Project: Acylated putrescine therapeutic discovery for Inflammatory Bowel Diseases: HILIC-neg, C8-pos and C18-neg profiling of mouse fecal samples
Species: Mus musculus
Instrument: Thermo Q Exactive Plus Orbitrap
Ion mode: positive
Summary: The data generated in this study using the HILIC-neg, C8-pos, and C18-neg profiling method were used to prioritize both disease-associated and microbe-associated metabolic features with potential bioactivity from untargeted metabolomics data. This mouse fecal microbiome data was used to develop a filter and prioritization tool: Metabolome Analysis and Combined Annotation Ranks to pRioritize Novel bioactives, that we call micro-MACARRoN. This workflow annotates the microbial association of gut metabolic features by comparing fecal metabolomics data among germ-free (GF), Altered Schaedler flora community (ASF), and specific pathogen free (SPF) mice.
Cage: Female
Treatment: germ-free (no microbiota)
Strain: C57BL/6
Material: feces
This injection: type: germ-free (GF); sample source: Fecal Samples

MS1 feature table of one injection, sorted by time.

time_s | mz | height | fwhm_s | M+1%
680 | 842.702 | 2.9e5 | 4 | 72
681 | 847.658 | 3.8e5 | 3 | 58
682 | 711.605 | 6.7e5 | 4 | 52
683 | 720.665 | 2.5e5 | 3 | 59
684 | 409.383 | 7.0e5 | 4 | 38
684 | 880.717 | 4.0e5 | 3 | 53
684 | 794.724 | 2.8e5 | 5 | -
685 | 874.767 | 2.4e5 | 3 | -
685 | 771.605 | 1.3e6 | 3 | 59
686 | 783.726 | 4.2e5 | 5 | -
686 | 780.665 | 4.1e5 | 3 | 63
686 | 782.723 | 6.1e5 | 5 | -
686 | 825.695 | 3.2e5 | 2 | 57
686 | 787.679 | 2.4e5 | 3 | -
687 | 832.739 | 2.7e5 | 4 | 80
687 | 820.739 | 9.0e5 | 3 | 57
687 | 863.710 | 4.8e5 | 2 | 39
687 | 784.732 | 4.6e5 | 5 | 58
687 | 682.648 | 4.3e5 | 3 | 50
688 | 717.673 | 3.3e5 | 6 | 64
688 | 458.347 | 2.3e5 | 35 | -
688 | 937.796 | 3.8e5 | 4 | -
688 | 316.321 | 1.3e6 | 328 | -
688 | 913.794 | 5.7e5 | 5 | 20
688 | 952.831 | 2.2e5 | 5 | 72
689 | 695.690 | 8.6e5 | 4 | 58
689 | 938.794 | 4.4e5 | 5 | -
689 | 677.680 | 2.9e5 | 4 | -
689 | 1031.683 | 2.7e5 | 3 | -
689 | 712.717 | 3.2e5 | 4 | -
689 | 312.326 | 3.1e5 | 310 | -
689 | 879.744 | 9.8e5 | 3 | 73
689 | 599.503 | 5.7e5 | 3 | 31
689 | 963.694 | 5.0e5 | 3 | 68
689 | 317.324 | 2.8e5 | 250 | -
689 | 356.352 | 2.7e5 | 46 | -
689 | 224.190 | 2.6e5 | 4 | -
690 | 228.933 | 3.6e5 | 217 | -
690 | 939.795 | 2.4e5 | 5 | -
690 | 327.008 | 3.3e5 | 259 | -
691 | 721.706 | 3.0e5 | 3 | 55
692 | 676.603 | 3.5e5 | 4 | -
692 | 738.733 | 2.2e5 | 4 | -
692 | 860.769 | 4.4e5 | 4 | -
693 | 369.351 | 3.2e5 | 4 | -
693 | 848.761 | 7.9e5 | 5 | -
693 | 889.725 | 5.1e5 | 3 | -
693 | 696.665 | 4.8e5 | 3 | 65
693 | 861.773 | 3.3e5 | 4 | 30
693 | 379.336 | 2.9e5 | 4 | -
693 | 867.683 | 2.3e5 | 3 | 49
693 | 884.770 | 1.2e6 | 4 | 66
693 | 664.603 | 6.1e5 | 4 | 49
693 | 669.558 | 3.0e5 | 3 | 64
694 | 890.729 | 3.2e5 | 3 | 37
694 | 361.327 | 4.3e5 | 5 | -
694 | 922.786 | 3.4e5 | 3 | 56
694 | 227.183 | 3.7e5 | 335 | -
695 | 801.694 | 3.1e5 | 3 | 64
695 | 786.747 | 2.8e5 | 3 | 56
695 | 796.739 | 1.1e6 | 5 | 62
695 | 834.754 | 3.9e5 | 3 | 67
696 | 258.206 | 8.5e5 | 351 | -
696 | 352.321 | 5.1e5 | 336 | -
697 | 244.264 | 2.3e5 | 220 | -
697 | 855.745 | 7.7e5 | 3 | 56
697 | 939.695 | 5.2e5 | 3 | 71
697 | 599.502 | 4.3e5 | 3 | 44
697 | 1007.679 | 2.3e5 | 4 | 78
697 | 575.502 | 4.1e5 | 3 | 47
698 | 863.691 | 8.0e5 | 3 | 69
698 | 885.672 | 8.6e5 | 4 | 71
698 | 914.792 | 3.5e5 | 5 | 60
698 | 895.741 | 2.3e5 | 3 | -
699 | 713.619 | 3.9e5 | 3 | 51
699 | 842.701 | 1.4e6 | 4 | 65
699 | 431.352 | 3.7e5 | 4 | 33
699 | 825.674 | 1.2e6 | 3 | 66
699 | 678.618 | 1.2e6 | 7 | 48
699 | 289.293 | 7.9e5 | 289 | -
699 | 683.573 | 3.9e5 | 3 | 62
699 | 894.733 | 2.8e5 | 3 | -
699 | 856.715 | 2.7e5 | 3 | 58
699 | 710.673 | 2.6e5 | 4 | -
699 | 984.274 | 2.2e5 | 5 | -
700 | 695.573 | 3.4e5 | 3 | -
700 | 980.277 | 7.3e5 | 4 | 96
700 | 690.618 | 8.3e5 | 4 | 49
700 | 381.351 | 5.2e5 | 3 | -
700 | 704.633 | 6.2e5 | 3 | 58
700 | 658.649 | 4.1e5 | 3 | 50
701 | 822.755 | 9.1e5 | 4 | 55
701 | 983.276 | 3.9e5 | 4 | -
701 | 860.770 | 9.8e5 | 3 | 55
701 | 906.749 | 1.2e6 | 5 | 17
702 | 939.814 | 2.5e5 | 7 | -
702 | 834.827 | 2.5e5 | 3 | -
702 | 899.696 | 5.5e5 | 4 | 39
702 | 965.709 | 5.7e5 | 3 | 49
702 | 954.847 | 2.3e5 | 4 | 54
